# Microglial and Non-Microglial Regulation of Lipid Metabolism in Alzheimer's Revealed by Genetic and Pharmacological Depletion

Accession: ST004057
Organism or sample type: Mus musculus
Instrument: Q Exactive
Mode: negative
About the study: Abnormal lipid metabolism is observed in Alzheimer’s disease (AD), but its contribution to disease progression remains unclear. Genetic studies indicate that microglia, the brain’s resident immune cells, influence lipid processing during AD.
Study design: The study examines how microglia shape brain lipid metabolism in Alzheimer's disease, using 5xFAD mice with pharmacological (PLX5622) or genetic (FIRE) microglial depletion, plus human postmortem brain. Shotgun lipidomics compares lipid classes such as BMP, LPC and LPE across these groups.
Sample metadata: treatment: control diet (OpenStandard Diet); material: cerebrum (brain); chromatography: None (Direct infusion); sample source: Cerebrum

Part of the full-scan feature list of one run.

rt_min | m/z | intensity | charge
2.92 | 563.393 | 1.3e5 | 2
2.92 | 624.952 | 3.5e4 | -
2.94 | 601.972 | 5.1e4 | -
2.94 | 586.972 | 4.8e4 | -
2.94 | 689.965 | 4.5e4 | -
2.95 | 623.974 | 2.6e5 | -
2.95 | 707.113 | 9.7e4 | -
2.95 | 585.267 | 7.9e4 | 1
2.95 | 735.108 | 5.7e4 | 1
2.95 | 723.966 | 5.1e4 | -
2.95 | 557.982 | 4.2e4 | -
2.95 | 601.262 | 4.1e4 | -
2.95 | 557.272 | 3.8e4 | -
2.95 | 589.189 | 3.6e4 | -
2.95 | 632.454 | 3.4e4 | -
2.96 | 567.124 | 6.0e5 | 1
2.96 | 673.270 | 1.1e5 | -
2.96 | 679.117 | 1.0e5 | 1
2.96 | 605.140 | 8.6e4 | 1
2.96 | 665.103 | 7.2e4 | -
2.96 | 629.088 | 6.6e4 | -
2.96 | 599.246 | 6.5e4 | -
2.96 | 802.922 | 6.2e4 | -
2.96 | 613.093 | 6.0e4 | -
2.96 | 693.020 | 6.0e4 | -
2.96 | 779.170 | 5.9e4 | 1
2.96 | 641.124 | 5.8e4 | -
2.96 | 821.181 | 5.7e4 | 1
2.96 | 583.251 | 5.3e4 | -
2.96 | 807.202 | 5.0e4 | 1
2.96 | 749.047 | 4.8e4 | -
2.96 | 584.283 | 4.7e4 | -
2.96 | 560.501 | 4.7e4 | -
2.96 | 721.130 | 4.3e4 | -
2.96 | 793.186 | 4.0e4 | -
2.96 | 559.215 | 3.9e4 | -
2.96 | 737.124 | 3.8e4 | -
2.96 | 695.112 | 3.8e4 | -
2.96 | 825.176 | 3.7e4 | -
2.96 | 799.166 | 3.7e4 | -
